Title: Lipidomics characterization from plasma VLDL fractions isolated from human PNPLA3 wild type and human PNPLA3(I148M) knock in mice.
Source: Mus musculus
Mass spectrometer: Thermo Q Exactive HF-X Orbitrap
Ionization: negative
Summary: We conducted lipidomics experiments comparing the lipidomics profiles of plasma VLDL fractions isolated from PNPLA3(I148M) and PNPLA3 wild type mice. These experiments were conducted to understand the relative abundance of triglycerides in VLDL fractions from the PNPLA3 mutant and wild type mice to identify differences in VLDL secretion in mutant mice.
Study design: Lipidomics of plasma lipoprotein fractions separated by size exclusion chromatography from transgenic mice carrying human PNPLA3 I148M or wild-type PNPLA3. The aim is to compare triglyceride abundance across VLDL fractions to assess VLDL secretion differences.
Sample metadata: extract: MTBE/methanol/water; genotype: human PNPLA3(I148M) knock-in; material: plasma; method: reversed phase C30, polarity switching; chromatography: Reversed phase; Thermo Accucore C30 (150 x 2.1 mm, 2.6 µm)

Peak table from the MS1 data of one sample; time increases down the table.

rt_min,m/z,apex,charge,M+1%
1.99,248.954,2.0e5,-,-
1.99,215.868,1.9e5,-,-
1.99,562.316,1.8e5,-,-
1.99,303.914,1.7e5,-,-
1.99,248.943,1.6e5,-,-
1.99,348.859,1.6e5,-,-
1.99,236.930,1.4e5,-,-
2.01,426.966,2.0e5,-,-
2.01,312.971,1.1e5,-,-
2.04,428.961,1.4e5,-,-
2.04,241.181,1.0e5,-,-
2.04,225.014,1.0e5,-,-
2.07,314.968,9.4e4,-,-
2.08,512.300,1.5e5,1,38
2.10,249.042,2.6e5,-,-
2.10,421.227,1.5e5,-,-
2.13,249.007,1.7e5,-,-
2.13,619.290,1.1e5,-,-
2.13,248.937,7.8e4,-,-
2.14,283.192,1.1e5,-,-
2.16,249.050,3.5e5,-,-
2.22,248.905,2.9e5,-,-
2.26,248.945,1.6e5,-,-
2.26,319.228,1.0e5,-,-
2.26,317.213,9.2e4,-,-
2.28,248.897,3.4e5,-,-
2.28,552.310,1.1e5,-,-
2.31,390.822,9.3e4,-,-
2.34,224.895,8.1e4,-,-
2.35,225.897,2.6e5,-,-
2.35,348.859,2.2e5,-,-
2.35,299.919,1.1e5,-,-
2.35,362.876,1.0e5,-,-
2.37,392.820,1.1e5,-,-
2.38,249.002,2.3e5,-,-
2.41,606.850,2.6e5,-,-
2.41,339.905,2.1e5,-,-
2.41,528.310,2.0e5,1,36
2.41,656.320,1.3e5,-,-
2.41,225.796,1.3e5,-,-
2.41,371.877,1.2e5,-,-
2.43,223.798,2.4e5,-,-
2.43,221.801,1.8e5,-,-
2.43,552.275,1.4e5,1,45
2.43,550.946,1.1e5,-,-
2.43,844.949,8.3e4,-,-
2.44,353.213,3.3e5,-,-
2.44,383.080,1.1e5,-,-
2.44,624.859,9.8e4,-,-
2.46,248.730,9.0e4,-,-
2.47,249.042,3.8e5,-,-
2.47,312.043,1.7e5,-,-
2.47,265.072,1.2e5,-,-
2.47,272.051,7.8e4,-,-
2.49,343.088,2.6e5,-,-
2.49,632.319,2.3e5,1,37
2.53,329.108,3.6e5,-,-
2.53,371.119,1.4e5,-,-
2.53,485.140,1.0e5,-,-
2.53,249.964,8.7e4,-,-
2.55,526.316,3.5e5,1,22
2.55,347.876,1.3e5,-,-
2.55,528.274,9.1e4,-,-
2.56,256.955,1.5e5,-,-
2.65,378.933,1.7e5,-,-
2.68,526.295,9.0e4,-,-
2.68,285.909,7.8e4,-,-
2.72,248.941,2.1e5,-,-
2.73,380.931,8.3e4,-,-
2.78,552.332,1.7e5,1,40
2.81,357.905,1.2e5,-,-
2.82,236.930,1.2e5,-,-
2.84,248.949,1.4e5,-,-
2.84,349.873,1.1e5,-,-
2.88,608.319,1.7e5,1,25
2.88,225.009,9.6e4,-,-
2.88,249.964,8.4e4,-,-
2.97,502.295,1.1e5,-,-
2.98,339.200,1.8e5,-,-
3.00,248.945,1.6e5,-,-
3.03,452.279,1.8e5,-,-
3.05,249.049,3.9e5,-,-
3.06,251.092,8.4e4,-,-
3.07,371.119,2.4e5,-,-
3.07,582.910,1.6e5,-,-
3.07,372.114,1.5e5,-,-
3.07,610.843,1.3e5,-,-
3.07,225.008,1.2e5,-,-
3.07,554.940,1.2e5,-,-
3.07,573.891,8.3e4,-,-
3.10,540.572,1.8e5,-,-
3.10,585.910,9.4e4,-,-
3.10,243.060,8.1e4,-,-
3.12,215.115,3.2e5,-,-
3.13,676.307,3.3e5,1,40
3.13,538.927,2.4e5,-,-
3.13,634.881,1.3e5,-,-
3.13,343.124,1.3e5,-,-
3.13,744.294,1.0e5,-,-
3.13,255.233,8.5e4,-,-
3.13,654.312,8.5e4,-,-
3.15,584.907,3.9e5,-,-
3.15,608.846,2.8e5,1,21
3.15,530.303,2.2e5,1,38
3.15,540.552,2.1e5,-,-
3.15,275.100,1.8e5,-,-
3.15,550.945,1.8e5,-,-
3.15,1103.652,1.2e5,1,69
3.15,738.278,1.0e5,-,-
3.15,587.907,7.8e4,-,-
3.16,574.885,3.1e5,-,-
3.16,552.943,1.9e5,-,-
3.16,685.255,1.7e5,1,51
3.16,616.871,1.2e5,-,-
3.16,541.563,9.4e4,-,-
3.16,480.961,9.1e4,-,-
3.16,688.264,8.8e4,-,-
3.18,609.323,3.7e5,-,-
3.18,229.094,3.1e5,-,-
3.18,670.290,2.2e5,1,44
3.18,623.344,2.1e5,1,40
3.18,261.121,1.6e5,-,-
3.18,624.859,1.6e5,-,-
3.18,534.932,1.3e5,-,-
3.18,247.105,1.3e5,-,-
3.18,208.073,1.1e5,-,-
3.18,623.865,1.0e5,-,-
3.18,455.152,9.0e4,-,-
3.19,249.042,3.5e5,-,-
3.19,604.852,3.0e5,-,-
3.19,536.930,2.5e5,1,22
3.19,576.882,1.4e5,-,-
3.19,602.855,1.2e5,-,-
3.19,636.878,1.1e5,-,-
3.19,330.112,1.1e5,-,-
3.19,355.088,1.0e5,-,-
3.19,443.152,9.8e4,-,-
3.19,600.920,8.7e4,-,-
3.20,265.071,1.8e5,-,-
3.20,652.829,1.5e5,-,-
3.20,369.103,1.3e5,-,-
3.20,244.055,1.2e5,-,-
3.20,236.930,1.1e5,-,-
3.20,540.924,1.1e5,-,-
3.20,303.914,9.9e4,-,-
3.20,571.894,8.4e4,-,-
3.22,230.956,9.8e4,-,-
3.22,548.948,9.0e4,-,-
3.23,344.091,8.0e4,-,-
3.25,424.889,2.3e5,-,-
3.25,362.876,8.8e4,-,-
3.26,272.051,9.6e4,-,-
3.26,249.010,9.1e4,-,-
3.26,621.869,8.9e4,-,-
3.28,638.813,1.1e5,-,-
3.30,248.941,2.4e5,-,-
3.30,299.098,8.8e4,-,-
3.31,249.049,4.0e5,-,-
3.32,369.879,2.6e5,-,-
3.34,513.370,2.5e5,1,25
3.34,450.360,1.8e5,1,32
3.34,383.080,1.7e5,-,-
3.34,566.399,9.1e4,-,-
3.36,641.379,1.5e5,-,-
3.37,634.335,2.4e5,-,-
3.37,312.043,2.2e5,-,-
3.37,249.964,1.0e5,-,-
3.40,248.949,1.5e5,-,-
3.43,249.002,1.8e5,-,-
3.43,590.898,1.0e5,-,-
3.48,484.332,1.8e5,-,-
3.48,321.211,7.9e4,-,-
3.51,238.008,1.6e5,-,-
3.51,236.930,1.1e5,-,-
3.52,225.908,2.0e5,-,-
3.52,215.868,1.1e5,-,-
3.52,273.034,8.1e4,-,-
3.52,214.879,8.1e4,-,-
3.60,728.437,1.0e5,-,-
3.63,593.366,9.8e4,-,-
3.64,350.271,2.0e5,-,-
3.67,592.363,2.9e5,-,-
3.69,339.233,1.7e5,-,-
3.71,249.002,1.9e5,-,-
3.74,524.337,1.3e5,1,40
3.75,249.041,3.0e5,-,-
3.75,236.930,9.5e4,-,-
3.78,249.007,2.1e5,-,-
3.78,224.803,8.3e4,-,-
3.85,680.416,1.8e5,1,39
3.87,586.838,8.3e4,-,-
3.88,248.945,1.7e5,-,-
3.93,436.284,1.6e5,-,-
3.96,248.730,1.1e5,-,-
4.00,248.941,2.0e5,-,-
4.03,552.368,3.7e5,1,33
4.03,348.859,1.1e5,-,-
4.06,225.006,1.0e5,-,-
4.08,249.007,1.8e5,-,-
4.08,248.950,1.7e5,-,-
